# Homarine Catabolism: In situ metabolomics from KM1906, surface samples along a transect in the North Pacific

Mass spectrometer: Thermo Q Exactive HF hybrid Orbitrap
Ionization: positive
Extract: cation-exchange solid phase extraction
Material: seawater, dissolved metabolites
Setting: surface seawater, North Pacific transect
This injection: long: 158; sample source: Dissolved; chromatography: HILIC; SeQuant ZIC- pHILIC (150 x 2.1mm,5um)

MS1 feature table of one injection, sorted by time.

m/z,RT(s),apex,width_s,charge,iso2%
457.880,1283,1.7e4,34,-,-
123.067,1284,3.7e4,92,-,-
169.086,1285,1.5e4,95,-,-
313.997,1285,1.5e4,28,-,-
236.113,1286,5.3e4,507,-,-
230.065,1286,3.7e4,15,-,-
197.017,1286,3.1e4,71,-,-
239.932,1286,1.9e4,11,-,-
380.859,1286,1.9e4,38,-,-
156.077,1286,1.6e4,19,-,-
202.144,1287,2.0e4,44,-,-
104.108,1287,1.8e4,20,-,-
280.984,1287,1.7e4,78,-,-
117.091,1287,1.6e4,11,-,-
492.325,1287,1.6e4,49,-,-
233.968,1288,2.2e4,56,-,-
130.061,1288,2.1e4,98,-,-
343.896,1288,1.8e4,8,-,-
376.938,1288,1.6e4,6,-,-
101.060,1289,2.9e4,46,-,-
170.154,1289,1.7e4,42,-,-
212.165,1289,1.6e4,32,-,-
240.919,1290,6.5e4,206,-,-
274.944,1290,1.8e4,39,-,-
352.922,1290,1.6e4,28,-,-
174.113,1292,1.5e4,64,-,-
211.097,1293,2.1e4,99,-,-
334.090,1293,1.9e4,10,-,-
178.903,1293,1.7e4,23,-,-
124.042,1294,2.3e4,34,-,-
496.872,1294,2.3e4,29,-,-
67.042,1294,1.5e4,6,-,-
274.994,1295,1.9e4,33,-,-
378.902,1296,4.3e4,120,-,-
355.369,1296,1.5e4,10,-,-
297.961,1297,3.6e4,117,-,-
125.060,1297,1.5e4,9,-,-
121.102,1297,1.5e4,23,-,-
300.885,1299,6.5e4,212,-,-
156.991,1299,1.7e4,11,-,-
179.011,1299,1.7e4,5,-,-
129.957,1300,3.2e4,88,-,-
184.920,1300,2.6e4,38,-,-
256.984,1300,2.3e4,36,-,-
236.898,1300,1.6e4,27,-,-
219.983,1300,1.6e4,21,-,-
207.018,1300,1.4e4,7,-,-
151.097,1300,2.0e4,15,-,-
188.128,1300,1.6e4,12,-,-
103.051,1300,1.5e4,14,-,-
536.864,1302,3.4e4,22,-,-
176.093,1302,3.2e4,68,-,-
356.280,1302,1.6e4,14,-,-
123.117,1303,3.5e4,262,-,-
106.972,1303,2.5e4,25,-,-
252.046,1304,3.4e4,33,-,-
124.042,1304,2.0e4,14,-,-
80.050,1305,6.5e4,305,-,-
120.056,1305,3.8e4,17,-,-
85.052,1305,3.7e4,15,-,-
123.056,1305,2.9e4,17,-,-
89.035,1305,2.8e4,22,-,-
195.088,1305,1.5e4,18,-,-
526.884,1306,2.5e4,31,-,-
227.264,1306,1.9e4,53,-,-
136.076,1306,1.7e4,80,-,-
144.081,1306,1.5e4,9,-,-
75.094,1306,1.4e4,5,-,-
277.099,1307,4.3e4,34,-,-
308.886,1307,3.7e4,40,-,-
98.061,1307,2.1e4,39,-,-
261.144,1307,2.0e4,42,-,-
226.937,1308,2.9e4,39,-,-
81.071,1308,1.8e4,7,-,-
404.859,1308,1.7e4,23,-,-
141.139,1308,1.5e4,22,-,-
175.054,1309,2.8e4,49,-,-
464.883,1309,2.0e4,29,-,-
302.882,1309,1.7e4,76,-,-
186.944,1310,7.0e4,130,-,-
418.894,1310,4.2e4,42,-,-
130.958,1310,2.4e4,29,-,-
78.956,1311,4.9e4,208,-,-
218.896,1311,2.4e4,13,-,-
374.857,1311,2.1e4,16,-,-
522.825,1311,2.0e4,21,-,-
146.926,1311,1.7e4,74,-,-
204.913,1311,1.7e4,12,-,-
142.061,1312,5.5e4,395,-,-
260.151,1312,4.8e4,260,-,-
438.843,1312,3.7e4,30,-,-
230.085,1312,3.4e4,199,-,-
91.051,1312,2.6e4,22,-,-
212.212,1312,1.9e4,80,-,-
322.868,1312,1.8e4,118,-,-
242.915,1312,1.7e4,58,-,-
230.175,1312,1.7e4,116,-,-
358.919,1313,2.3e4,25,-,-
172.133,1313,1.7e4,11,-,-
143.011,1313,1.5e4,33,-,-
136.950,1314,7.0e4,192,-,-
120.973,1314,5.2e4,205,-,-
380.901,1314,3.4e4,26,-,-
212.936,1314,3.4e4,32,-,-
506.853,1314,2.1e4,15,-,-
173.081,1314,1.7e4,38,-,-
128.082,1314,1.6e4,17,-,-
186.912,1314,4.5e4,60,-,-
250.051,1314,3.9e4,36,-,-
274.937,1314,3.2e4,25,-,-
252.929,1314,2.4e4,22,-,-
316.189,1314,2.0e4,84,-,-
185.117,1314,1.9e4,7,-,-
221.017,1314,1.8e4,113,-,-
292.909,1314,1.7e4,13,-,-
412.889,1314,1.6e4,14,-,-
239.128,1314,1.5e4,9,-,-
264.890,1314,1.5e4,7,-,-
250.892,1315,3.6e4,24,-,-
202.934,1315,3.5e4,43,-,-
208.939,1315,2.0e4,34,-,-
265.178,1315,1.6e4,18,-,-
226.054,1316,5.3e4,263,-,-
226.905,1316,2.6e4,52,-,-
227.263,1316,1.7e4,8,-,-
280.911,1316,1.6e4,37,-,-
